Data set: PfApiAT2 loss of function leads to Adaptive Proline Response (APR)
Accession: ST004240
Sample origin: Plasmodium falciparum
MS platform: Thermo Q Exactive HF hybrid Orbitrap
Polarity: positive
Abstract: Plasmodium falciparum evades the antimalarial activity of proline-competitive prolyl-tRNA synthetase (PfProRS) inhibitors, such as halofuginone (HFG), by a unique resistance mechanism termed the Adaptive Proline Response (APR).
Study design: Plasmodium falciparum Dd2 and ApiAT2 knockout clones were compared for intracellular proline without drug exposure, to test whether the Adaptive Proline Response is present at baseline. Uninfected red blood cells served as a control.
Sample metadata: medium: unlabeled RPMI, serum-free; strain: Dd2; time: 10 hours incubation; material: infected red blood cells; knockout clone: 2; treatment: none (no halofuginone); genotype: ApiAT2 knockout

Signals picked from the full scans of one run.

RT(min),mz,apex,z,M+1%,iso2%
8.02,120.102,4.9e5,-,-,-
8.02,797.221,4.9e5,-,-,-
8.02,302.114,4.1e5,-,-,-
8.02,149.023,3.9e5,-,-,-
8.02,217.107,3.2e5,-,-,-
8.02,777.237,4.0e5,-,-,-
8.02,215.088,2.9e5,-,-,-
8.03,636.334,7.9e5,-,-,-
8.03,414.234,5.1e5,-,-,-
8.03,239.086,1.4e6,-,-,-
8.03,133.069,4.3e5,-,-,-
8.03,242.098,2.9e5,-,-,-
8.04,370.163,1.8e6,-,-,-
8.04,612.253,1.0e6,1,38,-
8.04,760.268,5.5e5,-,-,-
8.04,776.242,4.1e5,-,-,-
8.04,99.090,7.1e5,-,-,-
8.05,480.203,1.8e6,-,-,-
8.05,775.240,1.3e6,-,-,-
8.05,239.529,6.2e5,-,-,-
8.05,264.087,4.0e5,-,-,-
8.05,637.337,3.8e5,-,-,-
8.05,791.213,3.6e5,-,-,-
8.05,131.118,6.5e5,-,-,-
8.05,586.169,4.6e5,-,-,-
8.05,119.300,3.5e5,-,-,-
8.06,715.302,1.5e6,1,30,18
8.06,81.919,4.7e5,-,-,-
8.06,238.688,6.5e5,2,35,-
8.06,756.256,3.2e5,-,-,-
8.07,76.039,1.0e6,-,-,-
8.07,263.092,6.4e5,-,-,-
8.07,152.036,4.5e5,-,-,-
8.07,216.096,3.1e5,-,-,-
8.07,501.180,2.5e6,1,26,-
8.07,759.265,1.5e6,-,-,-
8.07,371.158,8.2e5,-,-,-
8.07,242.113,5.3e5,-,-,-
8.07,177.087,3.1e5,-,-,-
8.08,261.076,6.0e5,-,-,-
